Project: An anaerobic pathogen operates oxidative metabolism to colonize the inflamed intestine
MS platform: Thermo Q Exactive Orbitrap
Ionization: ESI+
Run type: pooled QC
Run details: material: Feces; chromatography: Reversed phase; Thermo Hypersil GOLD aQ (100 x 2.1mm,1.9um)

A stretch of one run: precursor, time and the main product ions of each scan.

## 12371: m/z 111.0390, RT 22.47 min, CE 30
• 78.999 22
• 88.005 100
• 97.010 11

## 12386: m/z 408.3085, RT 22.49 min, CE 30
• 81.019 84
• 94.027 37
• 107.967 71
• 133.086 20
• 164.104 23
• 178.120 20
• 195.123 40
• 221.175 69
• 250.178 100
• 266.172 25

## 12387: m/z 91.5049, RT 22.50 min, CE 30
• 52.019 46
• 59.930 10
• 65.026 5
• 79.997 17
• 86.941 4
• 88.005 6
• 89.002 100

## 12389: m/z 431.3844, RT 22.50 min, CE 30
• 80.005 33
• 81.071 58
• 95.086 63
• 107.967 100
• 213.241 29
• 243.116 35

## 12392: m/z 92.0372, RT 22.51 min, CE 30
• 52.019 100
• 59.930 8
• 65.026 8
• 79.110 4
• 79.997 15
• 89.002 68
• 90.001 9
• 92.037 12

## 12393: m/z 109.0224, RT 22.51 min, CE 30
• 67.054 82
• 67.935 88
• 74.997 44
• 77.001 100
• 77.999 88
• 86.007 89
• 87.004 86

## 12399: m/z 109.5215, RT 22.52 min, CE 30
• 52.026 2
• 67.054 4
• 67.935 5
• 68.994 3
• 77.001 4
• 77.999 89
• 81.070 3
• 86.008 2
• 87.004 100
• 100.024 6
• 105.004 4

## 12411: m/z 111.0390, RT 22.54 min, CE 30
• 78.999 20
• 88.005 100
• 97.010 16

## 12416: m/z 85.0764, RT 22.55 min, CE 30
• 56.965 72
• 57.070 65
• 58.957 59
• 67.054 100
• 85.077 94

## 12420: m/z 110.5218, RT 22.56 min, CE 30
• 77.999 26
• 78.999 29
• 87.004 26
• 88.005 100
• 97.010 14

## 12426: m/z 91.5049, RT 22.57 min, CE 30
• 52.019 44
• 59.930 14
• 65.026 4
• 66.021 4
• 73.042 3
• 79.997 18
• 88.004 4
• 89.002 100

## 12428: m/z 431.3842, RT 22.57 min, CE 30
• 50.973 20
• 95.085 34
• 107.967 100
• 162.811 26
• 212.841 26
• 278.266 23

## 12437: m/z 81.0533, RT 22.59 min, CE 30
• 53.039 1
• 54.034 22
• 56.965 51
• 70.013 2
• 79.018 2
• 79.054 1
• 81.053 100

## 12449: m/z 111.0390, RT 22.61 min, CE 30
• 78.999 21
• 88.005 100
• 97.010 14

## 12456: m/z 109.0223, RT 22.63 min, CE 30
• 67.054 89
• 67.935 59
• 77.001 53
• 77.999 74
• 86.007 100
• 87.004 74

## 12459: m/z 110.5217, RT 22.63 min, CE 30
• 77.999 24
• 78.999 22
• 87.004 24
• 88.005 100
• 97.010 16

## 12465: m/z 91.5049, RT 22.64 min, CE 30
• 52.019 57
• 59.930 12
• 65.026 6
• 79.997 21
• 89.002 100

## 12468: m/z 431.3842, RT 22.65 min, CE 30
• 50.410 22
• 50.789 25
• 57.256 23
• 63.434 23
• 74.691 25
• 101.406 24
• 107.967 100
• 119.086 23
• 130.137 29
• 170.564 23
• 345.464 24

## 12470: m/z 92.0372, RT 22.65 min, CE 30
• 52.019 95
• 59.930 15
• 65.026 6
• 79.997 17
• 80.996 5
• 89.002 100
• 90.001 7
• 92.037 9

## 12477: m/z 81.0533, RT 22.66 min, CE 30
• 53.039 2
• 54.034 16
• 54.042 3
• 56.965 58
• 70.013 2
• 79.018 3
• 79.054 2
• 81.053 100

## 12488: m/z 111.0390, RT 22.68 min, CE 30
• 78.999 21
• 88.005 100
• 97.010 14

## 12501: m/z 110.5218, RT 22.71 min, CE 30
• 77.999 24
• 78.999 21
• 87.004 26
• 88.005 100
• 97.010 15

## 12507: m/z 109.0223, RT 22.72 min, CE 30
• 67.054 69
• 67.935 46
• 67.945 35
• 77.001 84
• 77.999 68
• 86.007 100
• 87.004 81

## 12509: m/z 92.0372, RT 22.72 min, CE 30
• 52.019 100
• 59.930 9
• 65.026 9
• 79.997 20
• 86.942 6
• 89.002 91
• 90.001 17
• 92.037 16

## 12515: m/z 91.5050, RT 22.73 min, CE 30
• 52.019 74
• 59.930 15
• 65.026 6
• 79.997 16
• 89.002 100

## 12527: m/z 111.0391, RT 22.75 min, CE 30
• 78.999 20
• 88.005 100
• 97.010 16

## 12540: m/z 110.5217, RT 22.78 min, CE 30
• 77.999 26
• 78.999 19
• 87.004 24
• 88.005 100
• 97.010 16

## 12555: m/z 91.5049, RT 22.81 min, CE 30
• 52.019 54
• 59.930 14
• 79.997 25
• 88.005 7
• 89.002 100

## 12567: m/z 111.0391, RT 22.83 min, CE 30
• 78.999 20
• 88.005 100
• 97.010 15

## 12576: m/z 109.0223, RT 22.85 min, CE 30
• 67.054 100
• 67.935 64
• 77.001 51
• 77.999 51
• 86.007 91
• 87.005 92
• 99.899 30

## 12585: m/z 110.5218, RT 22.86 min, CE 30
• 77.999 21
• 78.999 20
• 87.004 22
• 88.005 100
• 97.010 12

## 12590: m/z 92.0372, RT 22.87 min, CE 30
• 52.019 100
• 59.930 9
• 61.911 4
• 65.026 8
• 79.997 18
• 89.002 77
• 90.001 7
• 92.037 10

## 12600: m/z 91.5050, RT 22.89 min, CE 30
• 52.019 40
• 56.965 5
• 59.931 9
• 65.026 4
• 79.997 15
• 88.004 4
• 89.002 100

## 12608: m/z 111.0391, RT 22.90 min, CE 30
• 78.999 20
• 88.005 100
• 97.010 13

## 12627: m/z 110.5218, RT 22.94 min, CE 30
• 77.999 25
• 78.999 27
• 87.005 27
• 88.005 100
• 97.010 11

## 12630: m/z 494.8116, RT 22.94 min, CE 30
• 55.072 36
• 80.931 39
• 107.967 82
• 207.938 37
• 269.198 51
• 318.792 56
• 327.079 100
• 439.195 47

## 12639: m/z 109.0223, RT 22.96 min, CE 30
• 67.054 45
• 67.935 71
• 77.001 98
• 77.999 100
• 86.007 82
• 87.004 75

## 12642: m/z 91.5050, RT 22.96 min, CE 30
• 52.019 36
• 56.965 5
• 57.889 3
• 59.930 8
• 65.026 4
• 79.997 14
• 88.004 5
• 89.002 100

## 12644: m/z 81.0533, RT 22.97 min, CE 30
• 53.039 1
• 54.034 20
• 56.965 60
• 70.013 3
• 79.018 2
• 79.054 3
• 81.053 100

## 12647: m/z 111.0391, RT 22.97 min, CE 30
• 78.999 19
• 88.005 100
• 97.010 15

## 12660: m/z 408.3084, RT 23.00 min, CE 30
• 81.019 99
• 94.027 15
• 107.967 65
• 127.062 15
• 195.123 21
• 206.838 16
• 221.175 78
• 250.179 100
• 266.173 24

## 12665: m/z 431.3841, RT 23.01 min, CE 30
• 81.070 78
• 83.086 40
• 95.086 44
• 107.967 100
• 210.986 72
• 228.196 44

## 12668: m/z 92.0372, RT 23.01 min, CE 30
• 52.019 100
• 59.930 11
• 61.063 5
• 65.026 8
• 79.997 16
• 89.002 89
• 90.001 9
• 92.037 13

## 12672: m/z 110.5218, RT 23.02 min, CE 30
• 77.999 23
• 78.999 25
• 87.004 26
• 88.005 100
• 97.010 16
• 98.962 2

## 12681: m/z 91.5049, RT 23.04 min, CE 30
• 52.019 57
• 59.931 14
• 65.026 10
• 66.022 5
• 79.997 23
• 88.005 6
• 89.002 100

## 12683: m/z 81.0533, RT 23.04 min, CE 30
• 53.039 1
• 54.034 14
• 54.042 2
• 56.965 55
• 70.013 3
• 79.018 2
• 79.055 2
• 81.053 100

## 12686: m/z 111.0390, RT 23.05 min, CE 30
• 69.994 2
• 78.999 20
• 88.005 100
• 97.010 12

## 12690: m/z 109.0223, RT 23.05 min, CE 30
• 53.039 37
• 67.054 79
• 67.935 62
• 77.001 100
• 77.999 35
• 86.007 79
• 87.004 81

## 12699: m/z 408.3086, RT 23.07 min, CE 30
• 81.019 69
• 107.967 100
• 185.938 23
• 188.903 20
• 195.123 35
• 221.175 70
• 237.040 21
• 250.176 98
• 266.174 31

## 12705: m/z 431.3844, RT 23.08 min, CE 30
• 76.818 30
• 77.249 26
• 81.071 34
• 90.459 31
• 107.967 100
• 156.425 35

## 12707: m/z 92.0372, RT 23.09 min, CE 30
• 52.019 95
• 59.931 10
• 65.026 8
• 79.997 17
• 89.002 100
• 90.001 12
• 92.037 16

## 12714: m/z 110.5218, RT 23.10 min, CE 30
• 77.999 22
• 78.999 24
• 87.004 26
• 88.005 100
• 97.010 11

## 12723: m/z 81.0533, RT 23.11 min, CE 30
• 54.034 15
• 56.965 58
• 70.013 2
• 79.018 1
• 79.054 3
• 81.053 100

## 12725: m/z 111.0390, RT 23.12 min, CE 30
• 78.999 23
• 88.005 100
• 97.010 13

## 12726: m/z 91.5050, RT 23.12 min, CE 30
• 52.019 59
• 58.982 5
• 59.931 13
• 68.101 4
• 79.997 12
• 89.002 100

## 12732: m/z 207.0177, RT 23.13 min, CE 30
• 73.028 32
• 115.964 100
• 165.991 22
• 184.003 17
• 202.808 13

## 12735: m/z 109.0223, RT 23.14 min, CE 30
• 67.054 88
• 67.935 42
• 77.001 53
• 77.999 51
• 86.007 100
• 87.005 76

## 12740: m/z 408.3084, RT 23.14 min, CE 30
• 81.019 95
• 89.060 37
• 94.027 39
• 107.967 100
• 182.075 25
• 195.123 54
• 221.175 69
• 250.178 77
• 266.172 41
• 343.651 21

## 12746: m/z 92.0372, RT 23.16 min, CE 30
• 52.019 100
• 59.930 10
• 65.026 10
• 79.997 16
• 89.002 86
• 90.001 6
• 92.037 13

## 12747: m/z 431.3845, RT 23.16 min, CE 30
• 76.891 25
• 107.967 100
• 202.920 26

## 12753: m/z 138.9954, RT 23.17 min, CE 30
• 71.383 59
• 100.594 48
• 116.972 100

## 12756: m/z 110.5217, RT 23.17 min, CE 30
• 77.999 22
• 78.999 25
• 87.004 26
• 88.005 100
• 97.010 11

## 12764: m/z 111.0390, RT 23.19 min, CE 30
• 78.999 19
• 88.005 100
• 97.010 12
